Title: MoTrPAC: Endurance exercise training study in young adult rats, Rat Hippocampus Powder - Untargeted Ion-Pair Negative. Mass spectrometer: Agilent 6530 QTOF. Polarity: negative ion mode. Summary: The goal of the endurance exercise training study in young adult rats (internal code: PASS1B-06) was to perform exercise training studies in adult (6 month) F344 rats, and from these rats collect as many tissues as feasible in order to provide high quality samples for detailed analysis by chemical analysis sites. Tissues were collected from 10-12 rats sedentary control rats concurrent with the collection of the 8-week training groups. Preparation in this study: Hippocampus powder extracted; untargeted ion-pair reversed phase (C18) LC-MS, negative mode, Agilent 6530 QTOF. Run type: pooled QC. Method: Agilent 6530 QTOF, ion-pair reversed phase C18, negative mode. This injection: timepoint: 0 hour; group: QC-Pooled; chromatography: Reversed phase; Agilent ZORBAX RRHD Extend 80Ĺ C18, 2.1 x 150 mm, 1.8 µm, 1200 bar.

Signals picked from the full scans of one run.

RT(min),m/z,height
7.26,674.337,2.1e3
7.26,508.111,2.1e3
7.26,726.041,1.7e3
7.26,543.061,1.3e3
7.26,236.024,1.2e3
7.26,699.080,9.7e2
7.28,1083.125,1.1e3
7.28,1177.162,8.9e2
7.29,1105.108,2.3e3
7.29,603.050,1.5e3
7.29,1041.067,1.2e3
7.29,1141.111,1.1e3
7.29,863.107,9.7e2
7.29,967.099,8.6e2
7.31,61.990,2.8e3
7.31,1023.101,2.3e3
7.31,407.024,1.2e3
7.31,1127.093,1.2e3
7.31,1092.109,1.2e3
7.33,604.055,3.3e3
7.33,1029.115,2.0e3
7.33,667.077,1.9e3
7.33,905.124,1.4e3
7.33,960.081,1.4e3
7.33,1064.065,1.2e3
7.33,949.090,9.9e2
7.34,259.023,3.9e3
7.34,966.092,1.5e3
7.34,404.048,1.2e3
7.34,886.062,1.1e3
7.34,549.063,1.0e3
7.34,276.940,9.2e2
7.36,358.948,2.1e3
7.36,927.104,1.2e3
7.36,422.995,1.0e3
7.36,502.016,9.0e2
7.36,217.004,8.7e2
7.36,200.954,8.5e2
7.38,426.028,1.3e3
7.38,520.995,1.1e3
7.39,504.998,1.7e3
7.39,602.994,1.1e3
7.39,234.976,1.0e3
7.41,282.958,8.8e2
7.41,498.982,8.8e2
7.41,480.986,8.6e2
7.43,130.944,3.7e3
7.43,700.117,2.1e3
7.43,505.001,1.7e3
7.44,587.004,9.3e2
7.46,552.064,2.7e3
7.46,574.046,1.9e3
7.46,115.921,1.0e3
7.48,600.978,1.1e3
7.48,914.100,1.1e3
7.49,607.000,2.3e3
7.49,985.010,1.9e3
7.49,763.024,1.4e3
7.49,502.994,1.2e3
7.49,892.119,1.2e3
7.49,584.991,1.1e3
7.49,408.988,1.0e3
7.49,852.975,9.4e2
7.49,496.991,8.9e2
7.49,630.990,8.8e2
7.51,711.034,1.8e3
7.51,741.043,1.2e3
7.51,355.005,1.1e3
7.51,1008.010,1.1e3
7.51,328.937,1.1e3
7.51,591.001,1.0e3
7.53,572.093,3.2e3
7.53,103.004,1.8e3
7.53,733.010,1.4e3
7.53,623.089,1.2e3
7.53,578.993,1.2e3
7.53,963.035,9.3e2
7.53,437.005,9.1e2
7.54,580.125,3.0e3
7.54,350.110,2.7e3
7.54,342.074,1.8e3
7.54,1015.024,1.0e3
7.54,832.125,9.2e2
7.54,460.035,8.6e2
7.56,511.023,2.4e3
7.56,320.091,2.1e3
7.56,594.073,1.4e3
7.56,854.104,1.3e3
7.56,187.981,1.3e3
7.56,533.083,1.3e3
7.56,78.960,9.7e2
7.56,424.080,9.3e2
7.56,582.067,8.9e2
7.58,579.002,1.6e3
7.58,497.001,1.5e3
7.58,610.136,9.5e2
7.59,208.029,1.9e3
7.59,191.021,1.1e3
7.59,346.296,1.0e3
7.59,415.002,9.3e2
7.59,100.934,9.0e2
7.61,654.996,8.8e2
7.63,116.929,3.7e3
7.63,59.015,2.3e3
7.63,572.989,1.3e3
7.63,141.017,1.1e3
7.64,381.009,1.2e3
7.64,131.947,9.4e2
7.66,217.004,1.2e3
7.66,490.988,1.2e3
7.66,602.996,9.9e2
7.66,390.143,9.8e2
7.66,662.991,9.7e2
7.68,577.016,2.2e3
7.68,214.182,1.6e3
7.68,571.016,1.1e3
7.68,668.995,9.3e2
7.69,651.036,4.0e3
7.69,673.019,2.1e3
7.69,555.033,1.7e3
7.69,494.200,1.4e3
7.69,666.999,1.3e3
7.69,571.025,1.2e3
7.69,675.009,1.2e3
7.69,533.047,1.1e3
7.69,859.027,1.0e3
7.69,837.041,9.8e2
7.69,688.996,9.6e2
7.69,632.073,9.4e2
7.69,522.962,8.7e2
7.71,629.052,3.5e3
7.71,303.033,3.2e3
7.71,563.062,3.2e3
7.71,511.226,2.1e3
7.71,911.065,1.9e3
7.71,462.155,1.3e3
7.71,957.969,1.2e3
7.71,685.000,1.0e3
7.71,711.000,1.0e3
7.71,949.018,9.8e2
7.73,489.039,4.0e3
7.73,541.034,3.6e3
7.73,445.011,2.1e3
7.73,358.948,1.9e3
7.73,601.010,1.5e3
7.73,423.027,1.5e3
7.73,629.005,1.5e3
7.73,704.990,1.3e3
7.73,933.043,1.2e3
7.73,726.985,9.3e2
7.73,956.975,9.2e2
7.73,605.970,9.0e2
7.73,1149.069,8.9e2
7.73,742.985,8.7e2
7.74,363.008,2.6e3
7.74,867.056,2.4e3
7.74,520.997,2.3e3
7.74,889.041,2.1e3
7.74,463.012,1.6e3
7.74,464.083,1.5e3
7.74,603.002,1.5e3
7.74,418.091,1.4e3
7.74,845.067,1.4e3
7.74,622.995,1.4e3
7.74,678.120,1.4e3
7.74,609.013,1.3e3
7.74,1052.951,1.3e3
7.74,341.024,9.9e2
7.74,306.077,9.7e2
7.74,645.010,9.6e2
7.74,617.020,9.4e2
7.74,472.146,9.2e2
7.76,438.994,3.1e3
7.76,527.012,2.3e3
7.76,563.016,1.7e3
7.76,823.043,1.5e3
7.76,234.045,1.3e3
7.76,955.032,1.2e3
7.78,132.924,1.4e3
7.78,578.193,1.0e3
7.79,638.129,1.1e3
7.83,61.989,3.3e3
7.84,493.023,1.5e3
7.84,865.069,1.2e3
7.84,627.017,1.1e3
7.84,167.933,8.7e2
7.86,627.067,3.4e3
7.86,553.046,2.8e3
7.86,471.041,2.5e3
7.86,524.981,1.5e3
7.86,690.015,1.4e3
7.86,465.023,1.3e3
7.86,492.065,1.1e3
7.86,575.028,1.1e3
7.86,706.995,9.2e2
7.86,746.982,9.0e2
7.86,724.991,8.7e2
7.88,1100.042,2.6e3
7.88,1009.048,2.4e3
7.88,423.965,2.2e3
7.88,503.001,2.1e3
7.88,745.029,1.6e3
7.88,1037.045,1.6e3
7.88,1135.020,1.5e3
7.88,1049.019,1.2e3
7.88,547.023,1.2e3
7.88,549.999,1.1e3
7.88,907.096,9.9e2
7.88,1189.101,8.8e2
7.89,420.998,4.0e3
7.89,1031.031,2.7e3
7.89,429.988,2.4e3
7.89,427.014,2.2e3
7.89,1086.153,2.1e3
7.89,405.031,2.0e3
7.89,789.004,1.9e3
7.89,1113.038,1.7e3
7.89,767.022,1.7e3
7.89,1108.133,1.6e3
7.89,690.060,1.6e3
7.89,748.004,1.5e3
7.89,713.010,1.3e3
7.89,1036.039,1.2e3
7.89,528.020,1.2e3
7.89,560.199,1.2e3
7.89,768.978,9.7e2
7.91,492.984,1.7e3
7.91,685.016,1.5e3
7.91,1116.001,1.5e3
7.91,769.987,1.3e3
7.91,967.025,1.1e3
7.91,438.969,9.9e2
7.93,509.016,2.0e3
7.93,1033.993,1.2e3
7.96,1032.034,2.8e3
7.96,1010.048,2.2e3
7.96,1054.011,2.1e3
7.98,1078.023,3.9e3
7.98,1093.037,3.1e3
7.98,1019.048,2.5e3
7.98,1041.031,2.3e3
7.98,983.926,2.1e3
7.98,992.037,1.3e3
7.98,801.991,1.2e3
7.99,1065.043,3.9e3
7.99,622.037,3.4e3
7.99,1178.014,1.1e3
7.99,985.073,1.1e3
7.99,78.954,1.0e3
7.99,1069.064,1.0e3
7.99,1109.012,8.6e2
8.03,1043.060,3.9e3
8.03,733.030,3.7e3
8.03,431.988,2.7e3
8.03,1066.063,2.1e3
8.03,461.944,1.9e3
8.03,1126.039,1.9e3
8.03,921.050,1.8e3
8.03,907.078,1.6e3
8.03,845.005,1.5e3
8.03,468.979,1.4e3
8.03,376.093,1.3e3
8.03,577.017,1.2e3
8.03,739.125,1.2e3
8.03,481.974,1.1e3
8.03,916.986,9.0e2
8.03,829.998,8.6e2
8.04,1084.069,3.8e3
8.04,1073.583,3.2e3
8.04,769.019,3.0e3
8.04,1088.590,2.8e3
8.04,1092.074,2.7e3
8.04,384.007,2.6e3
8.04,459.991,1.2e3
8.04,410.006,1.2e3
8.04,1113.073,1.2e3
8.04,1193.031,1.1e3
8.04,541.983,1.1e3
8.09,754.062,2.4e3
8.09,1134.128,2.1e3
8.09,1139.102,2.1e3
8.09,826.050,2.0e3
8.09,763.061,1.9e3
8.09,466.036,1.6e3
8.09,1154.109,1.6e3
8.09,867.049,1.5e3
8.09,1124.095,1.3e3
8.09,1102.639,1.3e3
8.09,854.047,1.3e3
8.09,713.105,1.1e3
8.09,364.056,9.5e2
8.09,1149.109,9.0e2
8.09,1076.158,8.9e2
8.11,845.064,1.3e3
8.11,542.022,1.2e3
8.11,469.012,1.1e3
8.11,825.032,1.0e3
8.11,852.036,1.0e3
8.11,1071.126,1.0e3
8.11,532.007,8.7e2
8.13,848.032,1.6e3
8.13,902.031,1.3e3
8.13,1002.019,1.0e3
8.13,770.074,8.5e2
8.14,917.046,1.6e3
8.14,911.027,1.1e3
8.14,581.109,9.6e2
8.16,218.050,1.4e3
8.21,917.264,9.4e2
8.23,983.994,3.1e3
8.23,463.011,1.2e3
8.23,576.185,1.1e3
8.24,422.998,8.9e2
8.26,555.205,1.6e3
8.29,356.104,8.9e2
8.31,134.047,2.2e3
8.31,132.923,1.0e3
8.33,296.082,1.5e3
8.33,587.003,1.1e3
8.34,658.261,1.4e3
8.34,130.945,1.4e3
8.36,507.974,9.3e2
8.39,161.914,1.1e3
8.41,263.023,1.0e3
8.48,1163.103,2.2e3
8.48,982.021,1.7e3
8.48,1118.084,1.6e3
8.49,1079.140,3.9e3
8.49,666.101,3.4e3
8.49,1070.155,2.7e3
8.49,670.091,2.3e3
8.49,1098.101,2.3e3
8.49,1074.159,2.3e3
8.49,738.086,2.0e3
8.49,1063.664,1.9e3
8.49,749.038,1.6e3
8.49,668.112,1.4e3
8.49,586.049,1.4e3
8.49,1035.146,1.2e3
8.49,64.745,1.2e3
8.49,809.062,1.2e3
8.49,580.047,1.1e3
8.49,54.654,9.4e2
8.51,730.120,3.0e3
8.51,63.455,2.9e3
8.51,1013.163,2.8e3
8.51,559.067,2.3e3
8.51,361.076,2.3e3
8.51,62.280,2.0e3
8.51,896.617,1.9e3
8.51,62.334,1.9e3
8.51,1059.657,1.9e3
8.51,62.174,1.6e3
8.51,61.537,1.6e3
8.51,443.986,1.4e3
8.51,65.235,1.4e3
8.51,80.446,1.4e3
8.51,886.121,1.3e3
8.51,81.811,1.3e3
8.51,63.345,1.1e3
8.51,472.084,1.1e3
8.51,884.286,9.8e2
8.53,60.011,2.9e3
8.53,61.063,2.9e3
8.53,368.039,2.5e3
8.53,793.044,2.5e3
8.53,78.961,2.5e3
8.53,61.168,2.4e3
8.53,731.079,2.4e3
8.53,60.064,2.3e3
8.53,79.328,2.1e3
8.53,518.060,1.7e3
8.53,310.926,1.6e3
8.53,89.837,1.5e3
8.53,100.678,1.4e3
8.53,79.149,1.4e3
8.53,83.125,1.3e3
8.53,60.275,1.1e3
8.53,75.180,1.1e3
8.53,103.743,1.0e3
8.53,60.905,1.0e3
8.53,75.136,9.8e2
8.53,126.690,9.8e2
8.53,80.153,9.1e2
8.53,83.185,9.0e2
8.54,59.880,3.7e3
8.54,60.117,2.9e3
8.54,60.037,2.9e3
8.54,59.908,2.9e3
8.54,59.802,2.8e3
8.54,319.037,2.8e3
8.54,79.209,2.7e3
8.54,124.246,2.3e3
8.54,102.173,2.0e3
8.54,79.266,2.0e3
8.54,61.777,2.0e3
8.54,89.744,1.9e3
8.54,61.857,1.9e3
8.54,89.651,1.8e3
8.54,79.385,1.7e3
